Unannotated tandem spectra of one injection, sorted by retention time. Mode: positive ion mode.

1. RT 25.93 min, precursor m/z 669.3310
msms <- data.frame(mass = c(181.0257, 245.0932, 283.1086, 301.1555, 313.1193, 369.1817, 501.1428, 557.2052, 613.2673, 669.3296),
  abundance = c(147, 41, 39, 108, 99, 817, 55, 394, 999, 333))

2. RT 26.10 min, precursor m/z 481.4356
msms <- data.frame(mass = c(417.5023, 421.3821, 423.3196, 425.2927, 435.3925, 436.3564, 445.4354, 449.2915, 463.3866, 464.4556),
  abundance = c(46, 62, 106, 54, 213, 45, 131, 52, 999, 377))

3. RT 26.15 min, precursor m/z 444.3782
msms <- data.frame(mass = c(223.2370, 224.0650, 300.2862, 345.2990, 381.3381, 388.3517, 389.2555, 409.3677, 426.3701, 427.3938),
  abundance = c(249, 249, 187, 455, 247, 738, 353, 316, 999, 958))

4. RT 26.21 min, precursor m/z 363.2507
msms <- data.frame(mass = c(99.1268, 122.9778, 149.0271, 151.1176, 237.1682, 247.0594, 251.1257, 305.2381, 307.1642, 345.2853),
  abundance = c(243, 145, 226, 105, 102, 665, 732, 127, 339, 999))

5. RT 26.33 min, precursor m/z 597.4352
msms <- data.frame(mass = c(513.4625, 539.3887, 579.4264, 580.3989),
  abundance = c(46, 31, 186, 999))

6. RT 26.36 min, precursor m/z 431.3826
msms <- data.frame(mass = c(98.9836, 109.1012, 123.0800, 123.1164, 311.2939, 312.2974, 315.2293),
  abundance = c(34, 46, 44, 31, 476, 999, 69))

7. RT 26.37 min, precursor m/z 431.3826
msms <- data.frame(mass = c(163.1754, 173.1427, 209.1689, 226.2675, 228.1849, 244.1550, 311.3490, 312.3304, 413.3768, 431.3885),
  abundance = c(115, 263, 128, 73, 311, 999, 321, 514, 147, 311))

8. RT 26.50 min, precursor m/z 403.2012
msms <- data.frame(mass = c(217.0777, 281.2703, 291.1102, 329.2025, 347.1111, 348.1596, 357.2831, 367.3361, 385.3194, 386.0554),
  abundance = c(197, 60, 82, 86, 999, 81, 73, 71, 748, 53))

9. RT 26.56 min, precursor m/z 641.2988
msms <- data.frame(mass = c(267.2966, 283.3005, 339.9837, 581.5989, 583.5944, 585.3064, 595.5239, 596.4660, 623.5141, 624.3756),
  abundance = c(188, 89, 116, 131, 77, 63, 173, 741, 447, 999))

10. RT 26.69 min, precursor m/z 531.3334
msms <- data.frame(mass = c(123.1166, 140.1069, 265.1769, 309.1606, 377.2993, 404.2755, 419.1966, 419.2993, 473.3934, 475.2596),
  abundance = c(42, 224, 116, 47, 82, 109, 83, 999, 66, 368))

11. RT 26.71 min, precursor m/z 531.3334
msms <- data.frame(mass = c(377.4091, 404.4047, 419.3455, 473.3924, 475.3217, 512.4951, 513.5341, 514.4233),
  abundance = c(31, 40, 999, 115, 546, 38, 377, 92))

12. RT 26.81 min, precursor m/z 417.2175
msms <- data.frame(mass = c(305.1353, 319.1577, 337.3614, 361.2034, 363.2101, 375.2263, 399.3272),
  abundance = c(43, 56, 38, 999, 81, 59, 155))

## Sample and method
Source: Homo sapiens
MS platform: LTQ Orbitrap Velos
Method: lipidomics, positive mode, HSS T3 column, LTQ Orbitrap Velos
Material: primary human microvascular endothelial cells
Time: 0 h
Extract: MPLEx chloroform phase (lipids)
Treatment: icMERS-CoV infection
Study: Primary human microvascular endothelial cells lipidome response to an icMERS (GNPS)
